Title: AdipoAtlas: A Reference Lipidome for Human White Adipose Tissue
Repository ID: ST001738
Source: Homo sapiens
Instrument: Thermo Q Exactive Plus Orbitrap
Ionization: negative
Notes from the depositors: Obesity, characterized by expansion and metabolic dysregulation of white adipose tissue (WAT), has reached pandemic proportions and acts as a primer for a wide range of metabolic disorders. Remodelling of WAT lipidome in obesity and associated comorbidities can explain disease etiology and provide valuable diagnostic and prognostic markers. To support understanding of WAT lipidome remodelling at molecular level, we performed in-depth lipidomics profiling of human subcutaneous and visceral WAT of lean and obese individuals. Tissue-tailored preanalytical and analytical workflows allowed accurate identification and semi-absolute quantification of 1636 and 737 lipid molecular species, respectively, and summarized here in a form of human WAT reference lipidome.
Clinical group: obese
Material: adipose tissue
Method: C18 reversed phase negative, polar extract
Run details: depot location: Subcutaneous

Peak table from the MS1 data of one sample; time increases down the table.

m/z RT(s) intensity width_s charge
371.223 289 8.1e4 10 1
243.196 291 6.8e4 10 -
358.211 291 7.6e4 10 -
136.872 292 5.9e4 248 -
288.937 293 1.0e5 16 -
256.955 295 1.6e5 255 -
288.936 295 9.6e4 2 -
160.974 295 4.2e4 20 -
172.958 296 5.2e4 7 -
289.181 296 4.0e4 10 -
134.875 297 5.2e4 127 -
381.198 297 3.9e4 11 -
435.166 297 3.8e4 16 -
288.937 297 9.6e4 5 -
158.975 298 1.2e6 12 -
242.943 298 1.0e6 157 -
414.244 299 2.0e5 12 1
249.150 299 1.8e5 9 1
146.966 299 1.3e5 181 -
386.249 299 1.1e5 12 1
511.185 299 5.7e4 10 1
521.333 301 5.1e4 9 -
443.198 301 1.1e5 15 -
433.169 301 9.8e4 15 1
423.140 301 5.8e4 17 1
257.212 301 3.8e4 11 -
588.331 302 2.4e5 12 1
422.328 302 8.7e4 8 1
294.953 303 1.6e5 92 -
433.281 304 8.4e4 9 1
257.176 307 1.8e5 10 1
500.278 307 1.3e5 11 1
345.228 307 1.1e5 10 1
389.255 307 9.1e4 10 -
385.141 307 6.3e4 11 -
288.937 309 1.0e5 10 -
369.207 313 6.9e4 11 -
206.973 313 8.2e5 35 -
564.331 314 3.5e5 16 1
295.228 314 1.2e5 15 1
347.172 314 6.3e4 11 1
526.315 314 6.0e4 14 -
265.164 314 5.6e4 30 -
356.924 314 4.6e4 8 -
632.318 314 4.8e4 15 -
127.870 317 4.2e4 74 -
264.160 317 3.4e5 29 -
407.187 317 1.2e5 18 -
288.937 317 1.1e5 15 -
341.196 317 5.6e4 12 -
339.200 318 1.0e6 17 -
217.865 318 9.5e4 87 -
475.175 320 4.5e4 18 -
178.978 321 1.2e6 2 -
340.203 321 2.0e5 16 1
309.186 321 8.0e4 11 1
163.897 321 4.6e4 81 -
205.840 321 5.8e4 81 -
134.895 324 4.7e4 88 -
215.868 324 1.4e5 119 -
207.837 324 5.8e4 21 -
178.978 326 1.2e6 10 -
271.228 329 8.5e4 11 1
337.206 331 4.6e5 10 1
328.098 332 8.7e4 10 1
405.193 332 5.9e4 10 1
358.260 332 4.6e4 8 -
307.195 333 5.3e4 8 -
158.975 335 8.4e5 18 -
362.247 337 1.3e5 9 1
372.275 338 7.2e5 10 1
288.937 340 1.1e5 35 1
269.212 340 5.4e4 13 -
125.873 341 6.8e4 85 -
310.931 342 6.0e5 167 -
387.156 342 5.8e4 10 1
230.766 344 8.1e4 80 -
416.375 344 5.1e4 10 -
299.259 349 1.1e5 10 1
394.296 349 5.5e4 12 1
299.202 350 1.4e5 10 1
367.189 350 1.3e5 9 1
429.159 350 6.5e4 9 1
497.147 350 6.8e4 9 -
565.135 351 4.7e4 9 1
633.122 351 3.9e4 10 -
590.347 351 4.1e4 13 1
435.176 352 7.4e4 10 -
388.343 352 5.8e4 12 -
540.331 353 2.6e5 16 1
608.318 354 3.8e4 13 1
381.232 356 2.2e5 10 1
509.288 357 1.1e5 11 -
178.978 357 1.0e6 4 -
242.943 362 1.1e6 56 -
134.865 362 7.7e5 254 -
310.931 362 6.2e5 45 -
271.228 363 1.0e5 10 1
255.233 364 5.4e4 15 -
356.924 364 5.3e4 66 -
386.197 365 2.4e5 10 -
387.201 367 5.6e4 10 -
169.833 369 5.8e4 131 -
178.978 370 1.1e6 9 -
573.390 370 9.2e5 13 1
167.837 370 8.0e4 166 -
572.384 370 6.1e4 13 -
709.365 370 5.6e4 12 1
288.937 370 1.0e5 14 -
527.348 370 4.7e4 11 -
425.258 371 1.4e5 9 1
641.378 371 1.1e5 14 1
360.276 372 5.2e4 10 -
462.344 372 7.8e4 11 -
473.283 373 1.8e5 11 1
239.949 373 6.3e4 175 -
178.978 374 1.1e6 3 -
469.284 377 7.6e4 8 -
178.978 378 1.1e6 4 -
269.212 378 8.1e4 11 -
485.338 378 4.5e4 12 -
608.318 379 1.9e5 16 1
676.306 379 9.1e4 16 -
364.262 379 1.8e5 9 -
178.978 380 1.0e6 4 -
744.293 380 3.9e4 13 -
374.291 381 1.0e6 10 1
366.259 381 5.5e4 10 1
687.411 382 5.7e4 10 1
281.248 382 3.9e4 17 -
178.978 384 1.1e6 5 -
513.310 384 4.2e4 9 -
288.936 384 9.6e4 8 -
452.278 385 3.8e4 8 -
206.973 387 7.5e5 4 -
288.936 389 1.0e5 12 -
206.973 390 7.5e5 2 -
206.973 392 7.5e5 3 -
158.978 392 5.7e5 10 -
709.365 392 2.0e5 16 -
771.336 393 6.0e4 16 -
845.340 393 5.2e4 16 -
321.210 393 1.8e5 9 -
178.978 394 1.2e6 10 -
513.368 394 5.0e4 12 -
703.348 394 6.2e4 14 -
699.336 395 4.3e4 15 -
839.323 395 4.2e4 16 1
641.378 395 5.0e5 15 -
631.349 395 6.1e4 14 1
625.352 395 4.2e4 13 -
777.353 396 9.2e4 16 1
710.369 397 6.8e4 15 -
566.346 397 5.2e5 15 1
572.384 397 2.9e5 13 -
642.381 397 1.6e5 14 -
372.275 397 1.1e5 10 -
563.361 397 8.7e4 15 -
634.334 397 5.9e4 16 -
485.338 399 2.2e5 11 1
178.978 402 1.1e6 4 -
451.200 402 4.2e4 8 -
386.291 404 5.1e5 9 1
376.262 404 9.5e4 9 1
478.294 404 7.6e4 12 1
288.937 408 1.1e5 15 -
134.865 409 8.7e5 54 -
206.973 413 7.0e5 47 -
178.978 415 9.7e5 14 -
288.937 415 1.1e5 24 -
242.943 415 1.2e6 55 -
368.890 415 1.7e5 253 -
271.228 416 1.0e5 10 -
294.953 416 2.0e5 126 -
417.286 417 4.2e4 9 -
134.865 420 8.6e5 3 -
373.260 421 4.4e4 9 -
301.217 421 3.8e5 8 1
387.156 423 4.3e4 7 -
134.865 424 8.4e5 6 -
524.336 425 4.4e5 18 1
592.323 425 6.2e4 16 -
243.953 425 5.2e4 63 -
172.958 425 4.5e4 8 -
285.207 429 7.9e4 11 -
436.283 431 1.3e5 12 1
297.243 433 5.4e4 25 -
406.145 435 6.2e4 8 -
411.197 435 4.1e4 9 -
158.975 435 8.4e5 8 -
611.138 435 3.8e4 8 -
134.865 436 8.8e5 11 -
653.406 437 2.1e5 8 1
277.217 438 9.0e4 17 1
178.978 439 8.0e5 5 -
520.849 439 5.0e4 105 -
178.978 442 8.1e5 12 -
526.351 442 8.7e4 19 -
550.352 442 6.6e4 19 -
465.301 442 4.4e4 8 -
718.856 444 4.0e4 41 -
655.422 445 9.6e5 9 1
701.427 445 2.3e5 9 1
718.417 445 5.4e4 9 1
691.398 446 1.9e5 9 1
657.428 446 9.8e4 8 -
462.299 446 5.4e4 13 -
134.865 447 9.4e5 17 -
536.884 448 4.5e4 109 -
388.307 448 5.1e4 10 -
339.233 449 6.4e4 9 1
310.931 451 7.0e5 79 -
372.901 451 1.4e5 320 -
288.937 451 1.2e5 48 -
514.893 452 2.9e5 81 -
362.941 452 2.5e5 154 -
650.868 452 8.2e4 63 -
356.925 452 5.8e4 96 -
552.367 452 5.1e4 15 -
216.937 453 5.8e4 117 -
259.934 453 5.7e4 256 -
430.928 453 7.8e4 112 -
440.889 454 2.0e5 262 -
344.281 455 4.8e4 10 -
294.953 455 2.2e5 65 -
508.876 455 1.6e5 205 -
379.922 455 6.3e4 109 -
588.837 455 4.1e4 56 -
299.259 455 3.8e4 9 -
446.906 456 4.0e5 115 1
582.881 456 1.9e5 79 -
576.864 456 1.2e5 81 1
436.877 456 1.1e5 113 -
644.851 456 7.7e4 61 -
492.899 456 6.0e4 77 -
395.908 456 4.8e4 77 -
598.855 456 4.7e4 82 -
134.866 456 3.8e5 10 -
572.852 456 6.0e4 77 -
352.912 456 5.5e4 80 -
712.839 456 3.9e4 58 -
560.886 457 4.4e4 62 -
364.938 457 3.9e4 86 -
506.861 457 3.7e4 25 -
424.912 459 6.6e4 234 -
134.865 461 9.4e5 13 -
575.308 461 5.0e4 8 -
158.977 463 8.6e5 8 -
297.243 464 6.8e4 11 1
361.181 465 6.1e4 9 -
561.122 465 5.0e4 9 -
178.978 466 6.9e5 6 -
356.130 466 8.9e4 11 -
389.176 466 5.0e4 9 -
134.865 468 8.8e5 3 -
227.202 469 5.4e4 12 -
164.927 470 2.9e5 433 -
463.208 472 5.7e4 9 1
242.943 473 1.1e6 6 -
395.220 473 1.0e5 8 -
284.925 473 4.5e4 80 -
457.191 473 4.0e4 8 -
134.865 473 9.1e5 19 -
370.296 473 5.0e4 11 1
178.978 474 7.1e5 46 -
578.869 475 5.1e4 36 -
404.302 475 5.5e4 9 -
491.112 477 4.8e4 9 -
696.420 477 4.1e4 8 -
393.214 478 9.7e4 9 1
415.192 479 5.7e4 13 -
158.975 480 9.1e5 4 -
271.228 480 9.0e4 25 -
695.417 480 6.7e4 8 -
587.138 481 7.6e4 13 1
519.150 481 6.7e4 11 -
451.163 481 6.6e4 11 -
321.205 481 4.4e4 9 -
733.409 482 7.5e4 8 -
649.108 483 4.9e4 14 1
435.185 483 4.6e4 12 1
242.943 484 1.1e6 3 -
158.976 484 1.0e6 8 -
697.432 484 3.5e5 8 1
382.145 484 1.3e5 13 -
387.197 484 8.4e4 11 1
723.112 484 4.8e4 11 -
655.125 484 4.5e4 14 -
253.217 484 2.0e5 11 1
383.175 484 5.4e4 10 -
158.977 485 1.0e6 6 -
134.865 485 9.8e5 4 -
568.362 485 1.3e5 15 -
743.438 485 1.0e5 8 1
242.943 488 1.1e6 4 -
158.975 488 9.0e5 4 -
490.375 490 8.7e4 9 1
134.865 490 9.6e5 11 -
502.427 492 5.3e4 10 1
416.302 493 1.6e5 9 1
406.273 493 5.7e4 9 1
437.212 494 5.6e4 10 -
158.975 495 8.7e5 7 -
299.259 495 5.1e4 9 -
439.208 496 1.0e5 9 -
134.865 496 9.4e5 4 -
371.220 496 1.8e5 9 1
433.191 497 1.2e5 10 -
501.178 497 9.9e4 9 1
569.166 497 8.6e4 9 1
485.201 497 5.5e4 9 1
507.195 497 4.3e4 10 -
705.141 497 4.3e4 10 -
637.153 497 7.3e4 10 -
465.207 497 4.2e4 10 -
432.161 498 5.4e4 10 -
242.943 498 1.2e6 11 -
520.910 502 1.7e5 109 -
356.925 502 5.9e4 30 -
588.898 503 9.9e4 26 -
572.852 503 6.7e4 16 -
370.887 504 6.4e4 110 -
217.865 504 4.2e4 16 -
510.881 505 7.5e4 105 -
718.856 505 4.3e4 13 -
288.937 505 1.0e5 22 -
504.864 505 8.5e4 25 -
530.867 505 6.7e4 26 -
712.839 505 3.9e4 11 -
438.874 505 3.9e4 28 -
644.851 506 6.9e4 21 -
215.868 506 6.5e4 22 -
598.855 506 4.9e4 23 -
444.891 506 3.9e4 73 -
256.955 506 7.6e4 22 -
402.885 506 4.4e4 18 -
206.973 507 5.2e5 44 -
297.243 507 1.2e5 12 1
333.938 507 6.4e4 27 -
650.868 507 8.5e4 25 -
498.916 507 4.5e4 27 -
327.921 507 4.1e4 18 -
256.874 512 4.0e4 52 -
204.124 512 3.8e4 17 -
613.153 512 1.1e5 15 1
529.188 512 3.8e4 14 1
408.161 513 1.2e5 15 1
329.249 514 4.8e5 9 1
347.220 515 8.1e4 11 1
415.208 515 7.0e4 10 1
391.262 515 4.3e4 8 -
551.183 515 4.2e4 12 -
483.195 515 4.1e4 11 -
279.233 516 1.2e6 9 1
398.132 516 3.7e4 11 -
409.191 516 1.7e5 10 1
413.212 516 9.4e4 12 -
568.362 517 5.7e5 16 1
477.178 517 1.7e5 11 1
545.166 517 1.3e5 13 1
461.201 517 9.4e4 12 1
636.350 517 8.6e4 16 1
393.213 517 7.0e4 11 1
379.158 517 5.7e4 9 -
642.396 517 4.2e4 8 1
597.176 517 4.0e4 16 -
349.242 517 1.4e5 8 1
681.140 517 6.8e4 15 -
455.317 517 4.2e4 7 1
704.337 517 3.9e4 17 -
619.170 517 3.7e4 11 -
158.976 519 1.2e6 4 -
441.207 519 6.5e4 16 -
134.865 520 1.1e6 24 -
294.953 520 1.3e5 4 -
305.260 520 4.2e4 9 -
419.180 520 2.8e5 12 1
749.128 520 4.7e4 17 -
504.442 521 6.0e4 9 -
737.427 523 3.9e4 7 1
248.900 523 1.1e5 675 -
480.310 523 7.5e4 12 -
739.443 524 1.0e5 11 1
134.865 525 1.0e6 4 -
262.130 527 4.7e4 9 -
134.865 528 9.9e5 4 -
396.218 528 5.0e5 9 1
310.931 531 7.2e5 61 -
391.262 532 4.2e4 6 -
134.865 534 1.0e6 6 -
134.865 537 9.8e5 4 -
217.865 539 4.3e4 61 -
119.947 541 9.4e4 206 -
225.897 542 5.3e4 74 -
191.946 542 1.2e5 426 -
517.446 544 9.3e4 10 -
385.296 545 4.1e4 9 -
516.442 546 2.2e5 10 -
474.380 547 1.3e5 9 1
419.180 548 1.9e5 9 1
